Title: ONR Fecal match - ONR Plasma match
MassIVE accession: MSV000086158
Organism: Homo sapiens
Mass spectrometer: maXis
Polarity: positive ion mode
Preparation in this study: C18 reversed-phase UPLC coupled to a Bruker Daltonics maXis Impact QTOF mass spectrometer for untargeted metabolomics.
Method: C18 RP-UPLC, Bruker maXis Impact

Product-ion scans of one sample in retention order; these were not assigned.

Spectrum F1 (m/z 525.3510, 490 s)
525.3490 100, 522.5988 9, 523.5951 4, 389.2499 3

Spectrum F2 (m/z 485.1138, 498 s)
375.1719 100, 319.1080 63, 485.1118 55, 263.0446 46, 431.2335 23, 376.1737 13, 343.2189 9, 320.1132 7, 451.3051 7, 103.0132 5

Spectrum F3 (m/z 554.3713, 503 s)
554.3702 100, 551.6304 28, 552.6324 6, 550.6188 4, 551.3608 2

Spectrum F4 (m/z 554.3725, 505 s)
554.3704 100, 551.6296 14, 552.6427 2, 201.1095 2, 552.3579 2, 311.2922 1, 389.2567 1, 123.0442 1

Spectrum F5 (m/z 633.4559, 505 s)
633.4562 100, 519.2635 7, 283.2610 5, 520.2827 4, 329.1570 3

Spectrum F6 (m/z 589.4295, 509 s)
589.4312 100, 587.5481 15, 558.0129 6

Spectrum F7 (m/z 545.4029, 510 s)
545.4039 100, 343.2220 8, 345.2339 7, 117.0887 5, 447.2900 5, 389.2478 4, 543.3921 4, 530.3998 4

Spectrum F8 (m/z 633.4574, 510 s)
633.4542 100, 343.2227 15, 519.2594 13, 345.2371 6, 344.2190 6, 137.0589 5, 520.2583 5

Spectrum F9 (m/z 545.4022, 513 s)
545.4017 100, 345.2438 3

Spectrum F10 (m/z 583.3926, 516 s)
583.3926 100, 123.0419 5, 558.0211 4, 181.0880 3, 319.2293 3

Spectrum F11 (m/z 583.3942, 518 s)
583.3931 100, 581.3743 2, 139.0729 1, 283.2669 1, 311.2952 1

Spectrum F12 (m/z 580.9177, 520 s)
578.6567 100, 117.0938 59, 447.3018 58, 186.1231 47

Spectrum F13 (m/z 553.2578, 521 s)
550.6293 100, 553.2576 63, 551.6313 45, 419.1808 4, 298.3463 4, 195.0990 2

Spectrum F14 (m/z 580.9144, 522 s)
578.6584 100, 116.4202 86

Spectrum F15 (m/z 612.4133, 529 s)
612.4136 100, 609.3482 9, 283.2690 8, 610.3530 7, 311.2993 4, 610.5752 4

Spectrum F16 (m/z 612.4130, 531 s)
612.4139 100, 283.2601 6, 609.3510 6, 610.3411 3, 123.0428 2, 311.2943 2, 237.1107 2, 251.0975 2, 196.8672 2, 284.2715 2, 179.0659 1, 447.2957 1, 223.0970 1

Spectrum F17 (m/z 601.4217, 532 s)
389.2529 100, 117.0907 96, 447.2927 76, 137.0557 60, 505.3402 58, 563.3688 55, 331.2086 54, 503.3313 47, 599.3459 45, 313.1998 43, 506.3377 42, 390.2595 42, 193.0856 39, 359.2205 37, 448.2879 34, 371.2321 33, 157.1215 32, 197.0814 29, 223.0921 28, 235.0956 27, 157.0986 25, 237.1062 25, 255.1167 25, 387.2433 24

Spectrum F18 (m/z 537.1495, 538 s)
355.0709 100, 285.0097 47, 299.0607 45, 223.0637 43, 225.0431 31, 266.9990 27, 357.0659 19, 281.0500 16, 286.0099 16, 356.0692 15, 224.0649 13, 207.0339 12, 301.0616 12, 371.1003 11, 73.0469 10, 300.0624 8, 372.1022 7, 268.9832 7, 282.0512 6, 302.0563 6, 339.0421 6, 287.0066 5, 303.0214 5, 297.0831 5, 226.0434 5, 149.0459 5, 359.0352 5, 227.0328 4, 283.2826 4

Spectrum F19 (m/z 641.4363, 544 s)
641.4351 100, 283.2623 9, 311.2952 7, 638.6173 4, 284.2659 3, 251.1284 2, 389.2577 2

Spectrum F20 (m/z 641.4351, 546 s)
641.4349 100, 311.2957 4, 283.2635 4, 123.0447 2, 638.6052 1, 621.4246 1, 447.2901 1, 193.0834 1, 177.0858 1, 327.1403 1, 540.2949 1

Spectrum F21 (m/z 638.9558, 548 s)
283.2639 100, 311.2916 33, 284.2726 29, 389.2528 22, 209.0792 19, 197.0868 18, 312.2938 18

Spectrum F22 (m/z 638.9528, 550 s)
283.2629 100, 311.2928 43, 284.2688 34, 197.0801 22, 267.1183 19

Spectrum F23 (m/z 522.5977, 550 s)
522.5985 100, 270.3151 6, 235.1281 5

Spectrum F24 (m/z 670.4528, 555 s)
670.4556 100, 311.2967 13, 312.3013 7, 181.0852 5, 256.8213 4, 117.0933 3, 267.1149 3

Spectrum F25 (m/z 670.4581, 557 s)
670.4570 100, 311.2931 5, 137.0579 2, 283.2595 2, 80.9486 2, 389.2479 1, 505.3409 1

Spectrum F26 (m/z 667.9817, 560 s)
311.2946 100, 283.2635 28, 312.3036 26, 505.3459 18, 389.2536 15, 563.3837 13

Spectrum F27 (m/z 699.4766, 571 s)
699.4763 100, 197.0772 3, 123.0432 2, 181.0848 2, 117.0903 2, 182.0860 2, 311.2913 2, 209.0762 2, 267.1224 2, 253.1040 2, 341.1548 1, 237.1134 1, 193.0822 1, 697.3826 1, 137.0587 1, 447.2923 1

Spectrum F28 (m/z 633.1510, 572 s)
633.1500 100, 357.0696 10, 356.0716 6, 355.0678 6, 223.0647 5, 301.0596 5, 373.1006 5, 283.0489 4, 361.0271 4, 299.0642 4, 225.0630 3, 224.0613 3, 358.0695 3, 268.9971 3, 287.0080 3, 226.0440 2, 285.0082 2, 631.4843 2, 73.0475 2, 300.0641 2, 281.0487 2, 149.0450 2, 227.0359 2, 209.0779 1, 359.0276 1, 286.0093 1, 302.0627 1, 123.0425 1, 181.0814 1, 360.0314 1, 359.0612 1, 266.9987 1, 242.8419 1, 167.0603 1, 329.1631 1, 372.1023 1

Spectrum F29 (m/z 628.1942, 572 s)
355.0706 100, 223.0636 52, 356.0722 40, 299.0631 34, 285.0115 30, 359.0294 24, 225.0430 23, 371.1013 19, 281.0506 17, 357.0706 17, 266.9993 15, 341.0199 12, 224.0638 12, 149.0461 10, 429.0889 9, 73.0480 9, 286.0103 8, 360.0341 7, 207.0309 7, 300.0650 6, 372.1006 6, 301.0608 6, 342.0202 5, 287.0087 5, 226.0447 5, 297.0812 5, 268.0005 4, 268.9962 4, 227.0375 4, 361.0298 4, 137.0548 4, 282.0513 3, 431.0883 3, 167.0571 3, 625.0408 3, 147.0630 3

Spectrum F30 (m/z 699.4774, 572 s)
699.4783 100, 384.3286 8, 401.3533 7, 665.6000 4, 633.1473 2, 666.6094 2, 385.3287 1, 312.2953 1, 80.9479 1
